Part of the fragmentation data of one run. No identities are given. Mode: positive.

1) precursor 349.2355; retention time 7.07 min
| mass/charge | relative abundance |
| ---: | ---: |
| 349.2355 | 999 |
| 349.1819 | 371 |

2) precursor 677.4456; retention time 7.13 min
| mass/charge | relative abundance |
| ---: | ---: |
| 677.4455 | 999 |
| 200.9521 | 56 |
| 336.9290 | 27 |
| 674.3831 | 19 |
| 675.4573 | 18 |
| 674.8958 | 18 |
| 675.3992 | 17 |
| 90.9792 | 17 |

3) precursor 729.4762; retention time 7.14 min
| mass/charge | relative abundance |
| ---: | ---: |
| 729.4751 | 999 |
| 227.2003 | 48 |
| 708.7596 | 45 |
| 200.9528 | 36 |
| 692.9348 | 34 |

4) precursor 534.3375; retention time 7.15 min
| mass/charge | relative abundance |
| ---: | ---: |
| 534.3378 | 999 |
| 531.3535 | 483 |
| 532.3588 | 262 |
| 128.9533 | 103 |
| 262.9243 | 65 |

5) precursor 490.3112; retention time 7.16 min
| mass/charge | relative abundance |
| ---: | ---: |
| 490.3119 | 999 |
| 487.3266 | 147 |
| 488.3203 | 74 |
| 265.0783 | 73 |
| 128.9514 | 59 |
| 90.9771 | 55 |
| 89.0591 | 47 |
| 158.9645 | 40 |
| 227.2011 | 35 |

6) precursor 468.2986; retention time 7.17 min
| mass/charge | relative abundance |
| ---: | ---: |
| 468.2968 | 999 |

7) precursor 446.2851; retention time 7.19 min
| mass/charge | relative abundance |
| ---: | ---: |
| 446.2838 | 999 |
| 443.2929 | 112 |
| 128.9518 | 58 |
| 444.3039 | 53 |
| 444.3435 | 45 |

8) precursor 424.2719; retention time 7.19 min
| mass/charge | relative abundance |
| ---: | ---: |
| 424.2748 | 999 |
| 424.7713 | 505 |

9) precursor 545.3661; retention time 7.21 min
| mass/charge | relative abundance |
| ---: | ---: |
| 545.3668 | 999 |
| 543.3374 | 49 |

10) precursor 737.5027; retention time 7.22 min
| mass/charge | relative abundance |
| ---: | ---: |
| 737.5024 | 999 |
| 694.0671 | 10 |
| 307.2665 | 9 |
| 262.9242 | 7 |
| 226.9508 | 6 |
| 734.4368 | 6 |
| 700.4319 | 5 |

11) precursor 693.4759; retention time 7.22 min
| mass/charge | relative abundance |
| ---: | ---: |
| 693.4761 | 999 |
| 226.9520 | 5 |

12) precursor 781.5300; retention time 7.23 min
| mass/charge | relative abundance |
| ---: | ---: |
| 781.5291 | 999 |
| 738.1036 | 44 |
| 649.4553 | 43 |
| 778.4781 | 39 |
| 158.9658 | 34 |
| 226.9529 | 29 |
| 128.9532 | 28 |
| 738.7643 | 28 |
| 749.4391 | 28 |
| 695.4002 | 26 |

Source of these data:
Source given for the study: Marine Sediment
Mass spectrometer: impact
This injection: extract: 50% methanol; method: C18 RP-UHPLC, positive mode, Bruker maXis Impact; material: marine reef sediment
Project: SEED Sediment Samples Dec 2018
